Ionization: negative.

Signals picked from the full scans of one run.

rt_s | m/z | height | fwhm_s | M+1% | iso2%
47 | 1558.293 | 1.5e2 | 2 | - | -
47 | 720.672 | 1.3e2 | 3 | - | -
47 | 636.716 | 1.0e2 | 3 | - | -
47 | 532.785 | 1.0e2 | 2 | - | -
47 | 616.750 | 9.1e1 | 2 | - | -
47 | 1640.241 | 8.1e1 | 3 | - | -
47 | 969.562 | 6.4e1 | 2 | - | -
47 | 212.918 | 4.8e2 | 4 | - | -
47 | 112.984 | 1.6e2 | 4 | - | -
47 | 214.918 | 8.0e1 | 3 | - | -
47 | 129.962 | 7.4e1 | 4 | - | -
48 | 890.559 | 6.9e2 | 2 | - | -
48 | 638.676 | 6.8e2 | 2 | - | -
48 | 722.638 | 6.6e2 | 2 | - | -
48 | 892.556 | 5.4e2 | 2 | - | -
48 | 974.519 | 4.5e2 | 2 | - | -
48 | 640.674 | 3.8e2 | 2 | - | -
48 | 812.558 | 3.8e2 | 2 | - | -
48 | 1142.448 | 2.2e2 | 2 | - | -
48 | 807.604 | 1.3e2 | 2 | - | -
48 | 809.599 | 7.9e1 | 2 | - | -
48 | 128.955 | 2.9e3 | 4 | - | -
48 | 302.834 | 7.0e2 | 2 | - | -
48 | 728.595 | 3.4e2 | 2 | - | -
48 | 130.957 | 2.6e2 | 4 | - | -
49 | 187.993 | 8.5e2 | 2 | - | -
49 | 257.063 | 3.5e2 | 2 | - | -
49 | 131.080 | 2.1e2 | 5 | - | -
50 | 104.031 | 9.3e2 | 2 | - | -
50 | 173.100 | 7.4e2 | 3 | - | -
50 | 131.043 | 5.0e2 | 2 | - | -
50 | 154.060 | 7.8e1 | 3 | - | -
50 | 145.057 | 1.1e3 | 2 | - | -
50 | 127.048 | 1.9e2 | 2 | - | -
50 | 333.056 | 1.8e2 | 6 | - | -
51 | 162.936 | 2.8e3 | 3 | - | -
51 | 245.041 | 2.4e2 | 5 | - | -
51 | 208.054 | 1.8e2 | 2 | - | -
51 | 364.837 | 2.8e2 | 2 | - | -
51 | 538.726 | 2.4e2 | 5 | - | -
51 | 164.937 | 2.3e2 | 2 | - | -
51 | 263.888 | 1.3e2 | 2 | - | -
51 | 399.817 | 1.2e2 | 2 | - | -
51 | 195.047 | 1.2e2 | 3 | - | -
51 | 437.767 | 1.1e2 | 2 | - | -
51 | 472.745 | 6.3e1 | 2 | - | -
52 | 146.043 | 2.2e2 | 3 | - | -
52 | 703.945 | 1.1e2 | 5 | - | -
52 | 128.032 | 9.3e1 | 5 | - | -
52 | 102.054 | 7.4e1 | 3 | - | -
53 | 165.039 | 8.9e1 | 5 | - | -
54 | 602.994 | 1.9e2 | 6 | - | -
54 | 738.920 | 8.0e1 | 3 | - | -
54 | 135.027 | 7.8e1 | 4 | - | -
55 | 565.039 | 6.4e2 | 14 | - | -
55 | 316.736 | 2.9e2 | 2 | - | -
55 | 318.735 | 1.4e2 | 3 | - | -
55 | 126.904 | 1.2e2 | 6 | - | -
55 | 549.053 | 6.4e1 | 4 | - | -
56 | 232.885 | 1.8e2 | 8 | - | -
56 | 606.066 | 1.6e2 | 6 | - | -
56 | 267.069 | 1.1e2 | 3 | - | -
56 | 535.026 | 6.7e1 | 8 | - | -
56 | 575.003 | 2.1e2 | 4 | - | -
56 | 262.054 | 1.4e2 | 3 | - | -
56 | 478.038 | 7.7e1 | 3 | - | -
57 | 764.131 | 1.5e3 | 2 | 32 | -
57 | 781.189 | 1.2e3 | 2 | - | -
57 | 377.077 | 1.2e3 | 3 | 17 | 38
57 | 1161.252 | 8.4e2 | 2 | - | -
57 | 683.215 | 7.5e2 | 2 | - | -
57 | 819.138 | 6.1e2 | 3 | 43 | -
57 | 440.080 | 4.8e2 | 3 | - | -
57 | 376.033 | 4.3e2 | 2 | - | -
57 | 1503.364 | 3.2e2 | 2 | - | -
57 | 342.109 | 2.8e2 | 3 | - | -
57 | 242.075 | 2.7e2 | 3 | - | -
57 | 405.103 | 2.7e2 | 3 | - | -
57 | 1163.256 | 2.4e2 | 2 | - | -
57 | 584.185 | 1.9e2 | 2 | - | -
57 | 917.118 | 1.9e2 | 3 | 35 | -
57 | 539.132 | 1.6e2 | 2 | - | -
57 | 602.131 | 1.5e2 | 3 | - | -
57 | 1323.304 | 1.4e2 | 2 | - | -
57 | 551.176 | 1.2e2 | 3 | - | -
57 | 920.088 | 1.1e2 | 4 | 69 | -
57 | 694.130 | 9.5e1 | 3 | - | -
57 | 259.017 | 8.6e1 | 6 | - | -
57 | 113.027 | 6.6e1 | 3 | - | -
57 | 424.019 | 1.1e3 | 2 | - | -
57 | 423.026 | 1.0e3 | 2 | - | -
57 | 601.119 | 5.7e2 | 4 | - | -
57 | 175.021 | 4.9e2 | 2 | - | -
57 | 209.062 | 3.9e2 | 2 | - | -
57 | 557.943 | 3.4e2 | 3 | - | -
57 | 337.072 | 3.3e2 | 3 | - | -
57 | 179.053 | 2.5e2 | 3 | - | -
57 | 522.972 | 2.5e2 | 2 | - | -
57 | 1004.208 | 2.4e2 | 2 | - | -
57 | 643.162 | 1.3e2 | 3 | 42 | -
